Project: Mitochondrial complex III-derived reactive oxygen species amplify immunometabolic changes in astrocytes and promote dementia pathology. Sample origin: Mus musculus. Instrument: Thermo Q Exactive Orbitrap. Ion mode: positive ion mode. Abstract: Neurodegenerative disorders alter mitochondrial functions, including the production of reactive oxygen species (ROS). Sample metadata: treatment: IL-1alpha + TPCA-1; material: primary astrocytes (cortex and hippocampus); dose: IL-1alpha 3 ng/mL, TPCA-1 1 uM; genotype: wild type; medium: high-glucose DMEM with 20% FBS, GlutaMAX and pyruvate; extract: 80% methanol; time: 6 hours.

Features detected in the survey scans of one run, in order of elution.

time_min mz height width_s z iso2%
8.65 284.959 3.3e4 16 - -
8.67 155.045 1.2e5 16 - -
8.67 203.006 7.4e4 19 - -
8.67 389.015 6.4e4 15 1 -
8.67 196.096 6.2e4 13 - -
8.67 288.029 4.2e4 29 - -
8.69 182.032 6.5e4 29 - -
8.69 148.060 4.7e4 5 - -
8.69 200.004 3.5e4 9 - -
8.69 184.030 3.4e4 8 - -
8.71 118.083 5.5e4 8 - -
8.71 164.930 3.6e4 31 - -
8.73 189.123 2.2e5 13 1 -
8.73 128.070 1.6e5 172 - -
8.73 128.953 1.3e5 20 - -
8.73 329.006 9.1e4 21 - -
8.75 146.081 2.8e5 15 - -
8.75 369.212 1.3e5 15 1 -
8.75 76.039 3.2e4 95 - -
8.77 182.048 4.5e5 16 1 -
8.77 172.060 8.2e4 12 - -
8.77 427.054 8.1e4 15 - -
8.77 368.056 6.1e4 12 - -
8.77 152.082 4.7e4 34 - -
8.77 146.092 4.3e4 10 - -
8.77 227.042 3.7e4 10 - -
8.79 211.068 3.6e5 11 1 -
8.79 260.196 2.3e5 12 1 -
8.79 163.109 1.1e5 11 - -
8.79 367.045 6.5e4 10 - -
8.79 126.091 3.5e4 29 - -
8.81 134.081 1.9e5 11 - -
8.81 130.050 1.6e5 42 - -
8.81 286.053 1.1e5 14 - -
8.81 209.078 7.7e4 114 - -
8.81 236.037 5.9e4 16 - -
8.81 171.076 5.2e4 28 - -
8.81 218.027 4.8e4 9 - -
8.81 390.036 4.6e4 10 - -
8.81 384.080 4.1e4 11 - -
8.81 257.124 4.1e4 7 - -
8.83 285.042 4.1e5 16 1 15
8.83 104.102 3.3e5 9 - -
8.83 327.079 1.9e5 23 1 16
8.83 104.101 1.5e5 11 - -
8.83 203.052 1.4e5 10 - -
8.83 466.116 1.3e5 20 - -
8.83 406.095 1.0e5 18 - -
8.83 250.050 9.7e4 7 - -
8.83 184.094 7.3e4 12 - -
8.83 165.045 6.9e4 11 - -
8.83 213.141 6.2e4 166 - -
8.83 244.079 4.7e4 9 - -
8.83 308.047 4.4e4 10 - -
8.83 293.071 3.7e4 16 - -
8.83 307.025 3.4e4 11 - -
8.83 488.098 3.3e4 9 - -
8.85 264.062 4.0e5 26 1 -
8.85 144.102 1.3e5 22 - -
8.85 183.078 9.9e4 6 - -
8.85 307.095 8.6e4 20 - -
8.85 260.073 7.8e4 20 - -
8.85 526.124 7.6e4 17 - -
8.85 147.117 6.2e4 25 - -
8.85 305.089 5.9e4 22 - -
8.85 504.072 5.7e4 21 - -
8.85 308.063 5.5e4 27 - -
8.85 548.106 5.1e4 10 - -
8.85 685.132 4.6e4 15 - -
8.85 151.086 4.0e4 99 - -
8.87 182.071 1.6e5 17 - -
8.87 222.054 1.0e5 48 - -
8.87 114.558 6.3e4 27 - -
8.87 166.048 6.0e4 51 - -
8.87 266.109 4.8e4 25 - -
8.87 106.045 3.7e4 23 - -
8.89 226.044 3.3e5 22 1 -
8.89 144.048 2.9e5 29 - -
8.89 587.169 1.9e5 13 1 -
8.89 444.134 1.1e5 15 - -
8.89 121.065 8.1e4 16 - -
8.89 388.057 7.3e4 27 - -
8.89 137.059 5.1e4 18 - -
8.89 395.598 4.9e4 9 - -
8.89 484.114 4.9e4 10 - -
8.89 528.103 4.6e4 16 - -
8.89 142.050 4.3e4 107 - -
8.89 202.122 3.6e4 37 - -
8.91 147.044 4.6e5 13 - -
8.91 221.185 4.3e5 9 1 -
8.91 265.058 3.5e5 23 - -
8.91 223.107 3.5e5 15 - -
8.91 304.087 3.5e5 23 - -
8.91 118.065 2.7e5 16 1 -
8.91 148.114 2.4e5 22 - -
8.91 207.206 2.2e5 6 - -
8.91 270.202 2.1e5 7 - -
8.91 264.071 1.6e5 21 - -
8.91 164.067 1.5e5 103 - -
8.91 647.176 1.4e5 11 - -
